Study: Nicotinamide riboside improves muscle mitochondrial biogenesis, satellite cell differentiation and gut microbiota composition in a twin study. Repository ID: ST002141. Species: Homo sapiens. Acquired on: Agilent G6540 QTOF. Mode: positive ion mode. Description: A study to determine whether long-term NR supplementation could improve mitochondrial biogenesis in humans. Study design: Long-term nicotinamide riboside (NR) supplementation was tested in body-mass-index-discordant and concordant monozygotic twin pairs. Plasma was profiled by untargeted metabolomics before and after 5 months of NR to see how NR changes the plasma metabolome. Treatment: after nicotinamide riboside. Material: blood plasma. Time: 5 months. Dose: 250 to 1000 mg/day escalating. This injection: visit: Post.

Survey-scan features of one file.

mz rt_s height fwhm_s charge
1194.818 25 5.1e3 2 1
515.414 26 1.5e6 2 1
532.441 26 1.4e6 2 1
663.455 26 1.2e6 2 1
537.396 26 6.8e4 2 1
604.462 26 6.6e4 2 1
553.369 26 3.2e4 2 1
559.452 26 3.0e4 2 -
329.215 26 2.2e4 2 1
621.311 26 1.9e4 2 -
707.492 26 1.7e4 2 1
499.436 26 1.4e4 2 -
607.391 26 1.1e4 2 -
721.509 26 6.3e3 2 -
536.443 26 4.5e3 2 -
801.553 26 4.1e3 2 -
543.445 26 3.8e3 2 1
347.227 26 3.4e3 2 -
812.511 26 1.0e5 2 1
431.179 26 6.1e4 2 1
531.408 26 5.2e4 2 -
430.379 26 3.2e4 3 1
429.373 26 2.4e4 2 -
637.307 26 1.8e4 2 -
654.333 26 1.6e4 2 1
473.318 26 1.4e4 2 -
566.411 26 9.1e3 2 1
647.460 26 5.7e3 3 -
550.414 26 4.7e3 4 -
583.413 26 3.6e3 4 -
746.520 26 2.5e3 2 -
338.343 27 3.4e5 2 1
228.196 27 4.7e4 3 1
226.181 27 4.7e4 2 -
551.425 27 2.9e4 2 1
561.486 27 2.7e4 2 1
244.191 27 2.3e4 3 -
714.370 27 1.7e4 2 1
742.401 27 1.5e4 2 1
369.352 27 1.1e4 2 -
208.170 27 7.9e3 3 -
728.386 27 6.9e3 2 -
694.330 27 6.3e3 2 -
401.342 27 5.4e3 2 -
399.251 27 4.9e3 3 -
445.366 27 4.7e3 2 -
597.395 27 4.5e3 2 -
571.445 27 4.2e3 4 -
366.373 27 3.6e3 2 -
449.363 27 3.0e3 2 -
754.401 27 2.8e3 2 -
437.362 27 2.8e3 4 -
620.343 27 2.7e3 4 -
439.380 27 2.6e3 9 -
447.347 27 2.6e3 4 -
568.298 27 2.8e6 2 1
585.272 27 8.1e5 2 1
577.484 27 1.9e5 2 1
640.319 27 1.5e5 2 1
281.248 27 1.3e5 2 1
575.468 27 9.7e4 2 1
595.494 27 8.3e4 2 1
816.424 27 8.1e4 2 1
584.264 27 7.7e4 3 -
392.192 27 6.8e4 2 1
299.259 27 6.4e4 2 1
579.498 27 6.3e4 2 1
299.140 27 5.2e4 2 1
622.309 27 5.0e4 3 1
279.232 27 4.7e4 2 1
593.479 27 4.3e4 2 1
573.452 27 3.1e4 2 1
177.055 27 2.5e4 3 1
297.243 27 2.5e4 3 1
591.463 27 2.4e4 2 -
223.097 27 2.4e4 3 1
619.494 27 1.8e4 3 1
595.309 27 1.7e4 2 -
557.456 27 1.6e4 2 1
436.220 27 1.5e4 2 -
641.546 27 1.3e4 3 1
336.325 27 1.3e4 3 1
617.477 27 1.2e4 2 1
549.452 27 1.2e4 2 -
519.406 27 1.2e4 2 1
464.213 27 1.0e4 2 -
635.468 27 1.0e4 3 1
405.373 27 9.9e3 2 -
315.254 27 9.9e3 2 -
524.272 27 9.7e3 2 -
312.160 27 9.4e3 2 -
523.435 27 8.9e3 3 1
263.237 27 8.7e3 2 -
149.023 27 8.7e3 3 -
581.241 27 8.5e3 2 -
380.337 27 8.3e3 3 1
547.436 27 8.1e3 2 -
610.504 27 8.0e3 2 -
553.481 27 7.9e3 2 -
386.218 27 7.4e3 2 -
633.453 27 6.9e3 2 1
450.234 27 6.8e3 2 -
888.447 27 6.0e3 2 -
475.298 27 6.0e3 4 1
277.216 27 5.7e3 3 -
430.244 27 5.7e3 5 -
255.232 27 5.7e3 2 -
551.272 27 5.3e3 2 -
611.500 27 5.2e3 3 -
567.462 27 5.2e3 2 -
352.321 27 5.2e3 2 -
621.515 27 5.2e3 2 1
99.044 27 5.2e3 2 -
712.341 27 5.1e3 2 -
503.409 27 4.9e3 3 1
253.217 27 4.9e3 2 -
587.434 27 4.7e3 5 -
608.486 27 4.5e3 2 -
495.404 27 4.5e3 3 -
555.442 27 4.4e3 3 -
545.420 27 4.4e3 2 -
477.392 27 4.1e3 2 -
565.446 27 4.1e3 2 -
547.518 27 3.6e3 2 -
391.353 27 3.5e3 2 -
251.201 27 3.5e3 2 -
718.402 27 3.1e3 4 -
492.323 27 2.7e3 4 -
474.272 27 2.7e3 4 -
501.396 27 2.6e3 5 -
599.466 27 2.6e3 2 -
409.371 27 2.5e3 4 -
286.144 28 1.2e5 2 1
198.186 28 9.3e4 2 1
320.171 28 8.4e4 2 1
521.421 28 3.1e4 2 1
295.227 28 1.3e4 3 1
468.389 28 1.3e4 3 -
424.364 28 1.3e4 2 1
639.531 28 1.1e4 2 -
469.390 28 8.4e3 3 -
539.431 28 8.2e3 2 -
496.276 28 7.3e3 2 -
556.298 28 7.1e3 2 -
540.446 28 6.0e3 4 1
249.206 28 5.9e3 2 -
158.154 28 5.7e3 13 -
493.390 28 5.6e3 2 -
615.521 28 5.2e3 4 -
496.419 28 5.2e3 5 1
491.373 28 5.2e3 2 -
313.238 28 5.0e3 2 -
465.358 28 4.8e3 3 -
563.435 28 4.3e3 2 -
192.175 28 3.3e3 3 -
467.373 28 3.1e3 4 -
206.190 28 2.7e3 4 -
415.213 29 1.3e4 2 -
351.265 29 1.2e4 2 -
183.079 29 1.1e4 2 -
324.202 29 9.8e3 2 1
512.417 29 9.2e3 3 1
432.240 29 8.8e3 2 -
315.135 29 8.6e3 4 -
556.443 29 7.3e3 3 -
698.360 29 5.7e3 2 -
628.355 29 4.6e3 2 -
315.195 29 4.2e3 2 -
417.336 29 3.6e3 3 -
445.248 29 3.3e3 3 -
600.469 29 3.3e3 4 -
584.475 29 2.8e3 7 -
207.160 29 2.2e5 2 1
387.194 29 6.5e4 2 1
224.186 29 3.9e4 2 1
431.316 29 2.9e4 4 1
131.107 29 2.7e4 2 -
73.065 29 1.9e4 2 -
200.165 29 1.6e4 2 -
431.232 29 1.1e4 2 -
109.101 29 5.3e3 3 -
311.222 29 3.9e3 4 -
457.336 29 3.1e3 2 -
182.058 30 1.9e4 2 -
165.031 30 1.3e4 2 -
338.182 30 1.1e4 2 -
406.208 30 5.5e3 2 -
117.092 30 3.4e3 2 -
512.271 30 3.0e3 6 -
514.287 31 9.3e4 2 1
249.134 31 3.6e4 2 -
655.317 31 1.9e4 2 1
762.412 31 7.1e3 2 -
470.259 31 4.2e3 2 -
322.186 31 3.9e3 2 -
268.172 31 2.9e3 2 -
266.160 31 4.0e4 2 1
547.220 31 1.0e4 3 1
397.310 31 2.9e3 2 -
473.326 31 2.4e3 4 -
284.331 32 1.1e4 2 -
111.117 32 3.6e3 4 -
452.213 32 3.4e3 2 -
301.119 32 3.2e3 3 -
336.318 32 3.1e3 4 -
433.330 32 2.7e3 6 -
357.279 32 7.9e3 2 -
211.144 32 6.8e3 3 -
240.144 32 5.7e3 2 -
396.224 32 5.6e3 2 -
898.462 32 2.4e3 4 1
195.088 33 5.5e5 2 1
363.217 33 1.2e4 4 1
193.144 33 6.5e3 2 -
138.066 33 6.1e3 2 -
289.119 33 4.9e3 2 -
257.223 33 4.0e3 4 -
307.201 33 3.3e3 2 -
447.310 33 2.7e3 4 -
198.053 34 3.9e4 2 -
181.026 34 2.5e4 2 -
197.129 34 1.1e4 2 -
370.207 34 7.0e3 2 -
225.064 34 6.8e3 2 -
595.348 34 8.8e3 2 1
593.333 34 3.9e3 2 -
202.086 34 3.9e3 2 -
597.363 35 6.2e3 2 -
442.161 35 4.8e3 2 -
125.107 35 2.6e3 12 -
114.091 35 2.6e6 2 1
227.176 35 2.8e5 2 -
79.054 35 5.3e3 2 -
69.070 35 4.8e3 2 -
96.080 35 4.6e3 2 -
776.539 35 3.6e3 3 1
583.255 36 2.3e4 2 -
220.146 36 6.2e3 2 -
210.222 36 5.4e3 3 -
333.145 37 1.3e4 4 1
349.140 37 4.4e3 2 -
158.118 37 4.2e3 3 -
284.171 37 1.1e4 2 -
267.144 37 1.0e4 2 -
132.102 37 3.7e3 4 -
110.060 37 2.6e3 3 -
460.275 38 1.7e4 2 1
134.060 38 1.3e4 2 -
416.248 38 3.3e3 2 -
222.076 38 3.2e3 2 -
700.572 38 2.9e3 2 -
584.263 38 2.6e4 2 -
585.269 38 2.4e4 3 1
665.246 38 2.3e4 3 1
144.102 38 1.6e4 2 -
166.159 38 9.9e3 4 -
184.206 38 2.9e3 2 -
900.684 38 2.5e3 2 1
100.076 39 1.0e4 2 -
876.683 39 8.9e3 2 1
874.667 39 8.7e3 2 1
228.233 39 7.1e3 3 1
872.652 39 5.5e3 2 -
878.697 39 5.0e3 2 1
538.482 39 3.6e3 2 -
228.196 39 3.6e3 3 -
169.098 39 2.8e3 3 -
818.608 40 2.0e5 2 1
790.577 40 1.2e5 2 1
823.639 40 3.4e4 2 -
854.570 40 3.3e4 2 1
816.591 40 3.2e4 3 1
856.584 40 2.2e4 2 1
848.651 40 1.9e4 2 1
850.667 40 1.5e4 2 1
846.637 40 1.4e4 2 1
858.599 40 1.1e4 2 1
862.632 40 9.7e3 2 1
860.615 40 8.8e3 2 1
844.620 40 7.2e3 2 1
880.582 40 3.4e3 2 -
834.603 40 7.7e5 2 1
794.608 40 5.8e5 2 1
766.577 40 3.7e5 2 1
768.592 40 3.6e5 2 1
792.592 40 3.0e5 2 1
832.587 40 2.5e5 2 1
830.571 40 7.4e4 2 1
130.159 40 4.6e4 2 -
765.563 40 1.8e4 2 -
828.554 40 6.0e3 2 1
170.154 40 4.1e3 2 -
806.572 41 2.5e6 2 1
808.586 41 1.4e6 2 1
810.602 41 1.0e6 2 1
1590.150 41 1.1e5 2 1
742.576 41 8.8e4 3 1
804.556 41 7.1e4 2 1
181.072 41 2.4e4 4 1
1576.169 41 2.1e4 2 1
1550.155 41 1.5e4 2 1
1597.195 41 1.5e4 2 -
782.572 42 2.3e6 2 1
784.586 42 1.8e6 2 1
786.602 42 1.6e6 3 1
780.557 42 4.8e5 2 1
1566.149 42 1.4e5 2 1
1564.135 42 9.5e4 2 1
426.359 42 2.3e4 2 1
1526.148 42 9.4e3 2 1
125.000 42 5.7e3 4 -
1524.140 42 4.5e3 3 1
428.373 42 4.4e3 2 -
716.559 42 3.2e3 3 1
740.560 42 3.1e3 2 1
758.572 42 6.8e6 2 1
1516.138 42 3.8e5 2 1
756.556 42 3.8e5 2 1
1542.150 42 2.1e5 2 1
1540.135 42 1.5e5 2 1
1514.119 42 4.2e4 2 1
1538.119 42 3.4e4 2 1
184.074 42 3.1e4 3 1
1490.119 42 3.0e4 2 1
754.539 42 2.3e4 2 -
400.342 42 2.2e4 2 1
1502.136 42 8.9e3 2 -
718.572 42 6.9e3 4 -
775.603 42 6.6e3 2 -
1512.106 42 6.0e3 2 1
1500.134 42 4.1e3 2 1
425.348 42 2.9e3 2 -
732.556 43 2.8e5 2 1
730.540 43 1.1e5 2 1
706.539 43 4.1e4 2 1
195.123 43 2.8e4 4 1
185.129 43 2.7e4 2 1
704.523 43 1.7e4 2 1
1488.104 43 1.2e4 2 1
398.327 43 9.9e3 2 -
720.557 43 7.1e3 2 1
396.312 43 5.6e3 2 1
1464.102 43 5.1e3 2 -
212.149 43 4.3e3 4 -
422.327 43 2.9e3 3 -
370.296 43 1.8e5 2 1
372.310 43 2.7e4 2 -
1342.832 43 2.6e4 2 1
392.280 43 1.9e4 2 1
750.543 43 1.8e4 2 1
358.295 43 1.8e4 2 1
678.508 43 1.0e4 2 1
122.096 43 8.5e3 13 -
394.295 43 7.8e3 2 1
151.097 43 7.4e3 4 1
752.554 43 6.8e3 2 1
1368.843 43 5.8e3 2 1
1366.832 43 5.1e3 2 1
316.212 43 4.5e3 2 -
168.124 43 3.7e3 3 -
1509.110 43 3.4e3 2 1
585.272 44 9.7e4 2 1
368.280 44 8.8e4 2 1
184.170 44 2.2e4 2 1
356.280 44 2.2e4 3 1
724.527 44 1.0e4 2 1
1370.862 44 5.6e3 2 1
726.542 44 5.2e3 2 1
722.514 44 3.2e3 2 -
583.255 44 3.1e3 2 -
820.614 44 3.1e3 6 -
128.107 44 2.9e3 2 -
344.280 45 1.9e5 3 1
764.524 45 1.7e4 2 1
114.091 45 1.2e4 8 -
142.159 45 2.8e3 2 -
366.264 45 2.4e4 2 1
774.571 45 1.5e4 4 1
136.112 45 4.6e3 14 -
624.322 45 2.4e3 3 -
342.265 46 1.9e5 2 1
138.128 46 6.0e3 2 -
740.524 46 5.4e3 4 1
394.353 46 4.2e3 44 -
412.306 46 2.4e3 4 -
330.264 46 1.2e4 4 1
790.608 46 2.9e3 4 -
340.249 47 2.0e4 3 1
139.050 47 2.6e3 2 -
103.955 47 2.5e3 19 -
468.389 48 2.7e3 49 -
416.352 48 3.0e3 2 1
328.248 49 4.8e4 4 1
339.345 49 3.0e3 18 1
257.175 49 2.9e3 4 1
316.249 49 4.8e5 4 1
153.066 49 6.1e4 3 1
140.143 49 1.4e4 4 1
386.290 49 8.4e3 4 1
663.454 49 2.8e3 20 -
